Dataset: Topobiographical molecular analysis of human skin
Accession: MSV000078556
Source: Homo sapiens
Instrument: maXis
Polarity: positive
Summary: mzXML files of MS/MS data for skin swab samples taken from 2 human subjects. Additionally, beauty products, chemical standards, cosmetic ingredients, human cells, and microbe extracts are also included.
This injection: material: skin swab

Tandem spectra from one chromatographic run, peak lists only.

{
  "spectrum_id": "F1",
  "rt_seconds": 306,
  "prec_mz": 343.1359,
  "mz": [105.032, 106.034, 111.113, 132.081, 133.086, 146.050, 154.092, 155.103, 163.074, 164.075, 169.100, 178.127, 182.113, 189.117, 227.130, 265.137, 274.163, 282.021, 283.107, 300.053, 311.224, 320.132, 324.215, 327.081, 333.142, 341.111, 341.192, 341.240],
  "rel": [595, 119, 54, 54, 49, 59, 54, 54, 1000, 124, 67, 49, 70, 49, 49, 57, 70, 59, 49, 54, 57, 57, 64, 57, 59, 54, 52, 59]
}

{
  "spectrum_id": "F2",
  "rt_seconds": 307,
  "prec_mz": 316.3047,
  "mz": [105.032, 106.034, 109.098, 111.117, 139.008, 149.058, 150.061, 159.115, 163.070, 163.112, 169.118, 173.095, 174.101, 191.014, 199.060, 204.175, 211.198, 217.107, 233.096, 269.271, 270.139, 273.141, 279.231, 280.237, 285.128, 288.100, 296.191, 300.296],
  "rel": [316, 41, 41, 51, 43, 1000, 152, 43, 43, 53, 39, 43, 41, 41, 49, 39, 39, 59, 43, 41, 41, 43, 97, 43, 59, 55, 41, 47]
}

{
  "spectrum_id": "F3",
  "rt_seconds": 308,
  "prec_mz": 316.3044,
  "mz": [105.032, 106.037, 106.086, 107.039, 107.081, 124.119, 127.046, 139.114, 149.057, 150.060, 151.062, 153.084, 177.088, 178.091, 215.113, 220.078, 229.109, 241.104, 243.204, 249.181, 267.050, 277.041, 279.227, 281.080, 281.173, 300.286, 301.290, 314.316],
  "rel": [183, 24, 73, 25, 41, 25, 26, 30, 1000, 89, 36, 25, 110, 57, 36, 33, 26, 25, 30, 29, 25, 47, 92, 25, 30, 30, 32, 26]
}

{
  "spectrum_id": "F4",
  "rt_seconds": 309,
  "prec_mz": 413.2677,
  "mz": [91.054, 98.115, 104.061, 105.067, 107.085, 119.084, 120.087, 133.063, 134.978, 135.078, 141.072, 147.061, 158.073, 177.090, 242.176, 267.180, 269.248, 278.128, 281.140, 290.186, 308.172, 347.121, 367.219, 369.191, 374.193, 386.195, 393.169, 410.217],
  "rel": [182, 82, 100, 78, 139, 1000, 125, 82, 82, 246, 78, 125, 96, 157, 82, 78, 75, 82, 75, 78, 82, 78, 85, 78, 78, 82, 107, 78]
}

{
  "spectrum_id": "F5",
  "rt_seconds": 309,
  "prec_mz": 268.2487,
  "mz": [105.035, 135.080, 139.107, 160.044, 160.989, 169.042, 171.138, 178.056, 180.058, 213.068, 215.172, 225.091, 227.081, 228.090, 229.067, 236.086, 241.193, 245.092, 251.232, 254.095],
  "rel": [282, 507, 310, 366, 282, 409, 296, 606, 310, 268, 282, 296, 409, 324, 268, 310, 296, 1000, 296, 282]
}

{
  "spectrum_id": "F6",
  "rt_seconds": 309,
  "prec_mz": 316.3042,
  "mz": [81.049, 105.033, 105.074, 106.033, 106.084, 109.100, 149.058, 149.125, 150.061, 170.040, 173.131, 177.087, 187.110, 197.040, 203.225, 209.111, 209.146, 220.020, 221.949, 245.134, 247.114, 268.264, 269.261, 279.232, 297.208, 301.132, 314.162, 314.319],
  "rel": [65, 469, 76, 69, 128, 65, 1000, 65, 166, 110, 69, 145, 83, 83, 72, 100, 65, 65, 69, 86, 69, 72, 93, 114, 72, 65, 131, 97]
}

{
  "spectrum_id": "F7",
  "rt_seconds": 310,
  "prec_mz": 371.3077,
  "mz": [111.082, 125.093, 268.261, 269.265, 270.268, 369.341],
  "rel": [20, 21, 1000, 158, 28, 21]
}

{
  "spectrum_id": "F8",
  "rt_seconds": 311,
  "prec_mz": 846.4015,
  "mz": [117.070, 119.083, 120.093, 125.097, 135.080, 147.059, 149.098, 158.128, 185.144, 217.077, 227.130, 259.108, 282.144, 313.127, 384.137, 387.928, 415.208, 416.211, 429.161, 432.241, 433.240, 435.279, 437.192, 505.279, 548.350, 801.276, 843.469, 846.407],
  "rel": [61, 269, 61, 69, 107, 54, 64, 66, 69, 59, 66, 59, 56, 54, 59, 64, 504, 130, 54, 166, 84, 56, 1000, 54, 59, 56, 79, 61]
}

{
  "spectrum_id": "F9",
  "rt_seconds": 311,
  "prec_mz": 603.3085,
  "mz": [97.100, 107.083, 109.100, 111.077, 117.069, 125.094, 126.098, 135.078, 153.088, 171.097, 189.109, 227.127, 228.130, 229.133, 245.138, 261.109, 365.135, 397.219, 398.224, 415.232, 416.236, 417.232, 549.303, 567.313, 568.312, 585.326, 586.325, 587.323],
  "rel": [171, 132, 58, 71, 72, 277, 67, 58, 152, 63, 187, 776, 158, 55, 55, 69, 135, 473, 152, 1000, 277, 66, 85, 539, 207, 530, 198, 94]
}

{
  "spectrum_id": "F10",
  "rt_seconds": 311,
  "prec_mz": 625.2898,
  "mz": [120.083, 123.117, 130.078, 135.078, 153.067, 159.080, 206.020, 211.089, 227.122, 229.093, 249.050, 310.233, 336.128, 337.101, 337.234, 338.104, 338.242, 339.109, 365.132, 399.236, 415.221, 416.238, 437.217, 452.143, 581.307, 587.328, 609.373, 622.336],
  "rel": [37, 37, 39, 37, 45, 40, 39, 48, 56, 40, 37, 51, 39, 1000, 95, 164, 47, 66, 43, 42, 51, 60, 53, 43, 45, 45, 43, 39]
}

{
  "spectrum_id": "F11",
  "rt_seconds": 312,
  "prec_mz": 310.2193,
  "mz": [113.096, 137.092, 139.076, 154.013, 173.110, 175.067, 179.022, 199.080, 207.132, 217.001, 229.091, 245.186, 252.229, 260.155, 268.101, 268.262, 273.173, 274.177, 277.207, 286.108, 291.192, 295.080, 295.228],
  "rel": [449, 469, 388, 469, 429, 429, 531, 429, 510, 449, 388, 531, 449, 469, 388, 408, 673, 429, 286, 408, 918, 449, 1000]
}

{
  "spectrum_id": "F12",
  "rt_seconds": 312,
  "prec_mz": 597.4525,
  "mz": [105.031, 109.102, 137.095, 143.103, 149.101, 165.124, 180.000, 191.105, 227.229, 243.031, 267.027, 283.151, 287.152, 293.167, 294.216, 301.097, 309.195, 310.232, 311.237, 312.236, 321.150, 337.101, 365.124, 466.687, 559.343, 565.388, 583.312, 595.300],
  "rel": [75, 72, 93, 75, 75, 75, 82, 79, 86, 100, 75, 86, 75, 79, 79, 79, 93, 1000, 290, 122, 72, 72, 86, 90, 93, 79, 82, 204]
}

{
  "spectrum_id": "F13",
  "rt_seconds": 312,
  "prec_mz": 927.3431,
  "mz": [109.092, 135.075, 157.100, 167.031, 185.948, 209.123, 242.991, 247.929, 315.157, 321.930, 341.934, 391.921, 427.063, 433.961, 453.946, 545.970, 567.251, 569.209, 641.283, 678.970, 679.971, 789.976, 790.994, 829.645, 923.018, 924.018, 925.010, 925.481],
  "rel": [91, 87, 95, 91, 107, 91, 95, 151, 99, 135, 131, 91, 87, 107, 119, 95, 91, 111, 139, 171, 131, 95, 119, 99, 1000, 417, 123, 111]
}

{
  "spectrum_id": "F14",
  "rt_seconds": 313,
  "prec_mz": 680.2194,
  "mz": [93.070, 112.986, 123.040, 145.096, 161.097, 173.084, 179.002, 217.086, 268.886, 317.207, 333.209, 335.208, 337.102, 337.252, 338.103, 339.105, 365.133, 366.136, 368.134, 371.257, 382.263, 395.005, 404.281, 473.333, 503.318, 632.188, 638.055, 677.393],
  "rel": [50, 44, 48, 42, 48, 46, 54, 44, 46, 48, 42, 50, 922, 44, 177, 90, 1000, 337, 44, 42, 44, 42, 48, 42, 42, 44, 46, 44]
}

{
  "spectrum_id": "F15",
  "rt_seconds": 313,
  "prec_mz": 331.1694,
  "mz": [99.079, 105.031, 106.036, 111.073, 132.086, 137.093, 139.113, 146.999, 149.058, 150.062, 151.113, 153.126, 154.131, 155.097, 167.108, 191.180, 193.119, 193.197, 195.000, 199.021, 202.169, 243.133, 250.118, 261.109, 268.255, 277.217, 295.190, 295.226],
  "rel": [47, 191, 58, 62, 49, 47, 60, 56, 1000, 138, 42, 47, 56, 53, 51, 60, 51, 42, 44, 47, 53, 42, 47, 42, 53, 122, 42, 49]
}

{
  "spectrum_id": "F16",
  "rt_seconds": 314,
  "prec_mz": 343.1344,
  "mz": [105.031, 106.033, 119.083, 139.072, 151.144, 163.074, 164.079, 179.107, 191.099, 195.122, 197.107, 198.049, 208.106, 217.189, 223.059, 231.139, 259.165, 260.162, 281.210, 291.053, 291.131, 311.188, 312.175, 313.138, 325.232, 327.070, 341.192, 341.254],
  "rel": [303, 41, 51, 37, 43, 1000, 104, 41, 39, 64, 37, 45, 57, 51, 47, 41, 43, 43, 45, 41, 47, 41, 41, 45, 72, 43, 45, 45]
}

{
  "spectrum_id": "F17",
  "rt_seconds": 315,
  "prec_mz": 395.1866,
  "mz": [92.060, 105.032, 111.041, 123.045, 165.094, 177.089, 178.093, 183.096, 195.095, 201.108, 243.096, 273.165, 274.169, 377.196, 393.224],
  "rel": [24, 173, 37, 49, 22, 1000, 110, 32, 57, 124, 23, 140, 34, 94, 22]
}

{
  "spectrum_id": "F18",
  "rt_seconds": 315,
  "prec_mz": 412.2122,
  "mz": [101.063, 105.033, 106.036, 111.042, 119.081, 124.971, 127.042, 129.053, 168.981, 177.090, 178.091, 179.096, 183.102, 194.157, 195.101, 201.109, 228.039, 231.090, 237.037, 273.168, 274.174, 300.087, 324.139, 357.087, 377.195, 379.273, 395.204, 409.217],
  "rel": [41, 232, 48, 54, 29, 32, 37, 32, 30, 1000, 122, 32, 30, 32, 45, 152, 34, 33, 36, 163, 70, 32, 30, 33, 113, 32, 91, 36]
}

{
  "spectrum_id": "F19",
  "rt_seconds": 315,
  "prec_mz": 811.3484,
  "mz": [177.088, 181.119, 195.030, 227.125, 228.132, 279.117, 281.027, 285.027, 286.106, 335.079, 380.159, 402.169, 417.187, 418.193, 419.089, 419.186, 419.272, 472.123, 499.269, 549.354, 559.221, 561.136, 599.120, 603.395, 641.299, 667.033, 808.501, 809.441],
  "rel": [81, 74, 100, 89, 78, 92, 111, 81, 85, 81, 78, 85, 1000, 491, 81, 155, 74, 74, 85, 74, 81, 89, 74, 74, 78, 78, 74, 85]
}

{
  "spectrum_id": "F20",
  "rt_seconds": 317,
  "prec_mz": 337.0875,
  "mz": [124.012, 144.075, 145.100, 164.061, 165.986, 167.103, 189.980, 222.809, 227.127, 235.006, 290.167, 291.179, 293.204, 294.950, 295.206, 297.043, 301.028, 301.076, 301.173, 304.900, 310.996, 321.193, 335.216],
  "rel": [134, 140, 123, 123, 117, 123, 129, 140, 164, 123, 82, 117, 111, 117, 117, 117, 117, 111, 129, 134, 146, 117, 1000]
}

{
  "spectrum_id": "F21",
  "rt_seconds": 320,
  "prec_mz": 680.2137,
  "mz": [105.029, 121.100, 153.128, 160.996, 186.003, 243.087, 261.115, 316.992, 321.200, 337.101, 338.107, 353.238, 365.133, 366.137, 367.141, 395.028, 406.154, 418.166, 421.261, 455.238, 474.328, 489.178, 499.739, 518.336, 594.588, 648.341, 677.337, 678.389],
  "rel": [33, 40, 32, 37, 32, 33, 36, 37, 32, 660, 126, 34, 1000, 230, 83, 34, 34, 33, 32, 36, 32, 40, 36, 34, 36, 32, 46, 34]
}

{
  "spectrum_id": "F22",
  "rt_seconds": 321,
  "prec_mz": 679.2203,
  "mz": [337.102, 338.108, 339.110, 363.166, 365.134, 365.185, 366.136, 367.137, 367.205, 677.427],
  "rel": [636, 119, 49, 23, 1000, 30, 275, 25, 22, 22]
}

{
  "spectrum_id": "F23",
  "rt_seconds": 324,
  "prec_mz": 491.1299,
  "mz": [105.032, 149.057, 150.101, 179.001, 197.011, 211.068, 249.043, 267.050, 273.077, 285.061, 334.093, 335.096, 336.097, 345.064, 363.076, 371.076, 389.089, 397.100, 475.103, 476.109, 477.102],
  "rel": [107, 211, 21, 21, 31, 21, 24, 72, 30, 24, 1000, 92, 31, 30, 29, 46, 24, 25, 131, 76, 25]
}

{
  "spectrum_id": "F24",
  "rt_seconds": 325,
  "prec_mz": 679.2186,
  "mz": [106.040, 107.085, 149.059, 150.062, 154.094, 185.130, 189.115, 197.046, 221.118, 253.975, 265.159, 269.832, 273.101, 329.210, 335.207, 337.102, 337.164, 338.107, 365.134, 366.137, 367.137, 367.210, 443.254, 487.201, 494.986, 621.015, 638.347, 677.353],
  "rel": [37, 30, 29, 30, 28, 28, 42, 56, 29, 28, 29, 30, 37, 35, 29, 683, 29, 131, 1000, 274, 55, 35, 31, 31, 30, 29, 29, 37]
}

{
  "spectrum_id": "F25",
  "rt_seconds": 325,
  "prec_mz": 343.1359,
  "mz": [105.031, 106.035, 143.101, 149.058, 149.093, 163.031, 163.074, 164.077, 164.122, 165.078, 171.969, 179.137, 189.033, 190.089, 205.088, 207.175, 213.112, 275.076, 277.204, 291.233, 295.152, 297.174, 303.081, 327.070, 327.185, 341.253],
  "rel": [504, 50, 46, 77, 46, 44, 1000, 224, 48, 39, 48, 42, 42, 44, 39, 44, 42, 42, 42, 48, 44, 48, 48, 42, 48, 42]
}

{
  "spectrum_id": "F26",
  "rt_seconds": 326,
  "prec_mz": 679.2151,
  "mz": [150.068, 185.095, 191.100, 193.028, 226.154, 239.037, 281.023, 337.102, 338.105, 338.166, 339.120, 341.192, 360.163, 361.230, 361.897, 363.207, 365.134, 366.134, 367.143, 370.032, 371.073, 445.215, 550.790, 662.425, 665.539, 676.405],
  "rel": [25, 22, 23, 21, 24, 22, 23, 691, 142, 24, 21, 23, 23, 31, 21, 25, 1000, 184, 37, 22, 23, 24, 23, 22, 25, 29]
}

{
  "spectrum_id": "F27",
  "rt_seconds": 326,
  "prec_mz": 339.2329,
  "mz": [105.033, 149.057, 337.102, 337.230],
  "rel": [26, 21, 1000, 33]
}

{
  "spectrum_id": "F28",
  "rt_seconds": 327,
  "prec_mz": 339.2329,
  "mz": [105.031, 163.074, 211.107, 337.103],
  "rel": [36, 38, 20, 1000]
}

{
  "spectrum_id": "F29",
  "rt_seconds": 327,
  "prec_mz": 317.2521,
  "mz": [93.070, 105.032, 106.036, 111.115, 119.896, 123.112, 137.135, 139.039, 143.146, 149.057, 150.062, 151.066, 153.151, 155.143, 157.122, 159.971, 163.140, 177.086, 178.087, 189.161, 223.068, 243.205, 245.221, 246.226, 259.095, 263.232, 299.250, 315.166],
  "rel": [33, 299, 49, 34, 31, 36, 44, 41, 40, 1000, 117, 44, 47, 43, 33, 37, 31, 56, 40, 33, 33, 33, 86, 46, 33, 55, 34, 34]
}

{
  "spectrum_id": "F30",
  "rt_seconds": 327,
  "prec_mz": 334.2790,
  "mz": [97.098, 105.032, 106.035, 107.046, 139.112, 142.127, 148.911, 149.058, 150.062, 151.063, 171.141, 175.151, 185.152, 191.014, 207.175, 219.133, 221.213, 235.247, 237.962, 253.057, 264.238, 272.130, 290.023, 292.215, 299.255, 326.165, 331.182, 332.163],
  "rel": [23, 300, 51, 23, 24, 27, 28, 1000, 181, 44, 29, 34, 27, 23, 22, 22, 24, 24, 24, 25, 39, 22, 24, 28, 36, 30, 27, 35]
}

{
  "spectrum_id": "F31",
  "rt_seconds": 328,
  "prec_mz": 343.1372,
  "mz": [103.072, 105.032, 106.038, 111.042, 113.092, 121.101, 127.109, 131.087, 149.096, 163.074, 163.150, 164.076, 185.017, 204.173, 209.120, 246.212, 256.128, 259.086, 263.198, 273.049, 273.177, 288.238, 298.928, 311.217, 312.080, 335.243, 340.256, 341.257],
  "rel": [27, 312, 30, 24, 25, 22, 29, 25, 22, 1000, 24, 103, 27, 27, 27, 29, 33, 25, 28, 24, 24, 24, 24, 28, 24, 25, 26, 54]
}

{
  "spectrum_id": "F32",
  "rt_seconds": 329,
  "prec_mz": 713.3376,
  "mz": [111.048, 114.099, 141.086, 149.135, 198.015, 202.108, 209.031, 215.020, 293.259, 302.181, 321.058, 337.110, 370.140, 375.210, 389.194, 397.300, 404.217, 405.177, 441.189, 468.690, 473.199, 505.105, 566.575, 659.297, 693.415, 696.675, 709.395, 711.360],
  "rel": [571, 643, 571, 476, 476, 571, 500, 500, 548, 524, 500, 476, 524, 524, 476, 548, 500, 476, 524, 548, 500, 548, 548, 571, 1000, 500, 714, 881]
}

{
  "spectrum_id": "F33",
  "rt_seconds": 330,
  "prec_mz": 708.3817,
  "mz": [122.105, 125.000, 137.130, 149.093, 172.076, 184.072, 199.114, 201.122, 202.161, 212.092, 215.128, 273.167, 337.093, 350.960, 365.134, 366.138, 367.128, 385.180, 388.238, 396.057, 399.192, 402.979, 425.266, 472.702, 509.323, 622.716, 675.388, 691.408],
  "rel": [97, 76, 97, 80, 76, 83, 76, 76, 76, 90, 111, 104, 128, 73, 1000, 336, 114, 73, 83, 73, 69, 69, 73, 73, 73, 73, 118, 73]
}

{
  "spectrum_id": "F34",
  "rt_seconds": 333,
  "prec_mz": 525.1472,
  "mz": [117.089, 143.103, 150.056, 156.958, 179.001, 215.073, 231.066, 235.128, 241.088, 251.166, 277.217, 313.317, 338.124, 344.188, 365.137, 371.100, 377.694, 378.301, 404.713, 422.176, 457.307, 471.410, 478.212, 507.861, 517.372, 520.062, 521.201, 522.786],
  "rel": [595, 595, 568, 568, 703, 676, 568, 595, 595, 622, 622, 595, 838, 838, 1000, 622, 730, 757, 649, 622, 676, 730, 622, 649, 568, 595, 595, 703]
}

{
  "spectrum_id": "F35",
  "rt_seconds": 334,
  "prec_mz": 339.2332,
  "mz": [91.055, 105.035, 136.919, 159.961, 163.073, 168.150, 230.948, 237.147, 244.997, 245.149, 250.158, 254.250, 265.179, 276.145, 300.159, 305.101, 317.130, 319.257, 323.116, 331.193, 332.163, 337.055, 337.102, 337.232, 337.281],
  "rel": [30, 23, 27, 27, 69, 27, 29, 25, 30, 25, 26, 25, 27, 32, 25, 25, 27, 30, 44, 32, 29, 29, 1000, 35, 26]
}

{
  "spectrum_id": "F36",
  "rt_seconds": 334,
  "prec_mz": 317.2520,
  "mz": [105.033, 106.037, 106.074, 107.077, 125.126, 137.133, 149.058, 150.060, 151.107, 152.148, 155.110, 175.145, 176.076, 177.087, 178.096, 179.144, 180.154, 183.104, 193.149, 223.195, 245.223, 253.250, 254.250, 263.235, 264.247, 264.968, 279.232, 282.246],
  "rel": [251, 102, 81, 65, 60, 70, 1000, 305, 123, 60, 60, 112, 60, 149, 65, 68, 63, 60, 63, 60, 115, 84, 63, 112, 78, 68, 60, 68]
}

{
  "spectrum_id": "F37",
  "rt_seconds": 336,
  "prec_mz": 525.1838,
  "mz": [145.954, 149.093, 171.112, 173.113, 177.088, 199.049, 222.157, 233.147, 260.252, 275.083, 279.230, 308.186, 337.230, 364.136, 365.140, 367.303, 383.185, 387.212, 407.209, 475.373, 507.324, 507.999, 509.341, 521.233, 523.337],
  "rel": [543, 543, 714, 543, 543, 657, 571, 600, 571, 543, 600, 543, 571, 743, 457, 571, 657, 629, 657, 629, 686, 486, 686, 857, 1000]
}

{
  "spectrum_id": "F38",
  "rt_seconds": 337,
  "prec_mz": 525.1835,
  "mz": [139.079, 141.086, 191.113, 195.109, 220.137, 223.118, 289.177, 290.098, 305.064, 332.007, 333.110, 338.187, 351.116, 351.150, 360.914, 367.044, 367.204, 385.250, 389.206, 394.171, 407.305, 408.706, 458.140, 478.786, 490.313, 493.302, 498.975, 499.486],
  "rel": [750, 688, 656, 812, 656, 656, 1000, 719, 719, 656, 750, 688, 656, 844, 688, 812, 656, 688, 656, 688, 688, 844, 656, 656, 656, 688, 781, 844]
}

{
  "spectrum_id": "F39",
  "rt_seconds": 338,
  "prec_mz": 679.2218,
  "mz": [109.065, 157.015, 163.115, 164.104, 205.083, 219.056, 223.127, 229.166, 252.064, 258.190, 271.097, 319.201, 323.056, 337.103, 337.150, 338.103, 339.105, 341.056, 363.146, 365.132, 365.232, 366.136, 367.148, 387.196, 468.273, 549.615, 612.459, 677.394],
  "rel": [35, 39, 28, 28, 38, 33, 38, 38, 29, 29, 29, 28, 36, 544, 29, 165, 28, 29, 28, 1000, 50, 188, 47, 32, 28, 32, 28, 33]
}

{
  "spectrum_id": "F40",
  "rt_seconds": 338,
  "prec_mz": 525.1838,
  "mz": [99.043, 105.032, 135.115, 160.122, 164.073, 224.099, 225.121, 227.124, 262.221, 269.101, 279.004, 279.237, 311.020, 311.255, 315.083, 338.105, 352.115, 391.079, 409.161, 452.705, 457.358, 473.238, 475.377, 487.807, 505.359, 508.000, 514.658, 522.334],
  "rel": [555, 466, 600, 555, 466, 466, 533, 511, 466, 444, 444, 444, 466, 511, 466, 466, 466, 489, 489, 444, 511, 578, 489, 444, 444, 1000, 555, 600]
}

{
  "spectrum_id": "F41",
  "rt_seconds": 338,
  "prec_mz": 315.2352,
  "mz": [105.032, 106.032, 113.094, 127.116, 149.058, 150.061, 151.054, 151.147, 158.086, 167.144, 177.089, 182.156, 195.141, 219.021, 223.068, 251.235, 267.050, 269.143, 271.110, 279.228, 281.177, 281.232, 293.058, 297.231, 308.155, 313.165],
  "rel": [457, 62, 48, 48, 1000, 67, 53, 58, 51, 44, 115, 51, 46, 48, 65, 90, 44, 55, 46, 55, 46, 48, 51, 37, 46, 85]
}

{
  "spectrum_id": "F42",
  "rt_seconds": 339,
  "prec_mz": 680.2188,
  "mz": [121.096, 135.112, 137.130, 191.050, 209.071, 229.154, 253.155, 267.096, 277.184, 283.054, 317.183, 337.104, 338.104, 339.108, 365.133, 365.183, 366.134, 367.142, 426.332, 452.337, 457.332, 471.281, 496.235, 623.033, 627.423, 628.943, 662.056, 677.362],
  "rel": [25, 26, 29, 28, 24, 29, 25, 28, 25, 25, 25, 521, 159, 42, 1000, 33, 241, 82, 26, 25, 28, 29, 37, 26, 25, 26, 30, 43]
}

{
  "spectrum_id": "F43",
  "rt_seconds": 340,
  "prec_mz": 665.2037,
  "mz": [95.081, 125.093, 151.103, 167.149, 215.084, 217.142, 242.152, 278.165, 279.144, 311.178, 313.089, 318.171, 324.229, 325.253, 337.101, 338.104, 349.163, 351.117, 351.196, 352.120, 365.135, 411.202, 434.802, 443.321, 509.826, 646.020, 662.420, 663.395],
  "rel": [92, 96, 88, 88, 96, 92, 88, 84, 100, 88, 96, 80, 92, 80, 357, 173, 80, 1000, 84, 245, 253, 88, 80, 104, 100, 96, 84, 84]
}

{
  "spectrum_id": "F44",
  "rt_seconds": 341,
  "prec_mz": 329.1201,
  "mz": [93.070, 105.033, 111.029, 111.117, 119.047, 120.907, 125.093, 149.058, 163.073, 166.130, 183.099, 200.111, 207.178, 219.095, 221.041, 223.117, 252.134, 258.139, 277.214, 286.284, 293.212, 294.203, 295.186, 301.252, 307.067, 314.237, 327.071, 327.255],
  "rel": [59, 157, 55, 45, 235, 55, 48, 1000, 195, 48, 48, 57, 45, 52, 55, 50, 62, 55, 55, 45, 95, 55, 81, 52, 59, 55, 97, 52]
}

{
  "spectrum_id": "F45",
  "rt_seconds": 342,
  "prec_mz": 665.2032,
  "mz": [107.083, 121.063, 135.078, 163.074, 169.064, 197.110, 199.094, 237.138, 266.174, 272.213, 336.223, 337.103, 338.104, 351.117, 352.124, 353.114, 356.194, 365.134, 373.260, 387.173, 443.263, 464.289, 519.759, 531.267, 582.813, 622.766, 629.322, 663.389],
  "rel": [108, 65, 65, 65, 57, 57, 57, 54, 76, 57, 60, 753, 209, 1000, 125, 100, 60, 217, 62, 57, 57, 57, 62, 60, 68, 73, 57, 100]
}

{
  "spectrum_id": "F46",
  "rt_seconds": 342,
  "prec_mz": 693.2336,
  "mz": [95.056, 113.060, 139.109, 190.163, 191.086, 195.025, 201.085, 249.078, 249.156, 264.933, 295.199, 303.101, 309.130, 332.171, 351.119, 352.127, 365.135, 365.404, 366.136, 377.188, 399.089, 480.258, 504.301, 549.764, 602.843, 655.298, 690.413, 691.356],
  "rel": [88, 77, 77, 95, 81, 77, 88, 70, 85, 70, 77, 77, 70, 74, 620, 180, 1000, 88, 268, 81, 85, 81, 81, 88, 92, 88, 88, 113]
}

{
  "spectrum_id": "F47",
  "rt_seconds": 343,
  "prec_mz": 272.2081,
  "mz": [90.054, 91.056, 92.062, 95.084, 99.041, 99.077, 109.100, 110.100, 113.101, 117.085, 123.116, 126.100, 135.113, 152.109, 153.089, 155.113, 165.161, 173.131, 183.172, 184.178, 237.126, 247.878, 250.033, 253.259, 254.067, 254.208, 255.218, 259.130],
  "rel": [436, 29, 33, 217, 25, 32, 265, 50, 26, 25, 134, 27, 31, 47, 26, 42, 40, 26, 1000, 119, 28, 27, 29, 26, 26, 83, 43, 27]
}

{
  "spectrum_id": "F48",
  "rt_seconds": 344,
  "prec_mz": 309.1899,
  "mz": [101.068, 109.021, 113.094, 120.998, 122.107, 123.041, 125.020, 149.094, 163.110, 193.120, 194.121, 195.131, 196.087, 207.124, 215.140, 246.075, 249.188, 253.085, 263.198, 264.205, 265.210, 267.154, 275.212, 291.192, 291.250, 292.194, 293.204, 294.179],
  "rel": [56, 59, 77, 59, 74, 128, 80, 68, 65, 1000, 169, 59, 56, 56, 62, 65, 62, 71, 62, 80, 56, 59, 47, 134, 56, 56, 190, 83]
}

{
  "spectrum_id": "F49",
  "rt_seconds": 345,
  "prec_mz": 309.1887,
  "mz": [109.025, 109.065, 111.040, 123.045, 149.101, 152.875, 159.115, 177.992, 193.011, 193.120, 194.122, 201.108, 218.107, 225.100, 229.034, 229.073, 229.168, 247.199, 263.204, 275.194, 290.220, 290.894, 291.193, 292.190, 293.204, 293.280, 307.145, 307.190],
  "rel": [58, 60, 53, 80, 53, 51, 58, 49, 53, 1000, 82, 62, 49, 49, 49, 60, 58, 60, 53, 164, 53, 53, 124, 51, 166, 53, 77, 69]
}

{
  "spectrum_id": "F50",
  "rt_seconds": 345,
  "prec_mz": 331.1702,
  "mz": [105.031, 106.036, 139.077, 149.058, 150.062, 151.066, 155.103, 157.100, 166.094, 171.113, 175.107, 178.982, 246.147, 252.140, 256.089, 259.143, 265.056, 266.914, 280.194, 282.255, 311.220, 313.050, 313.201, 329.203],
  "rel": [269, 79, 45, 1000, 165, 45, 47, 43, 45, 41, 41, 41, 43, 45, 47, 45, 45, 51, 43, 45, 41, 41, 51, 34]
}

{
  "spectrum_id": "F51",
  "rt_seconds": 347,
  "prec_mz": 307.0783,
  "mz": [95.011, 105.031, 105.072, 127.143, 135.081, 146.070, 153.091, 163.073, 163.108, 164.076, 165.088, 171.101, 173.126, 179.105, 201.110, 207.135, 211.128, 215.113, 242.139, 245.186, 246.143, 263.033, 263.197, 273.179, 273.203, 291.193, 292.196, 305.234],
  "rel": [55, 208, 64, 64, 131, 57, 208, 1000, 55, 167, 167, 74, 55, 167, 119, 55, 60, 60, 60, 74, 67, 57, 88, 72, 57, 919, 119, 57]
}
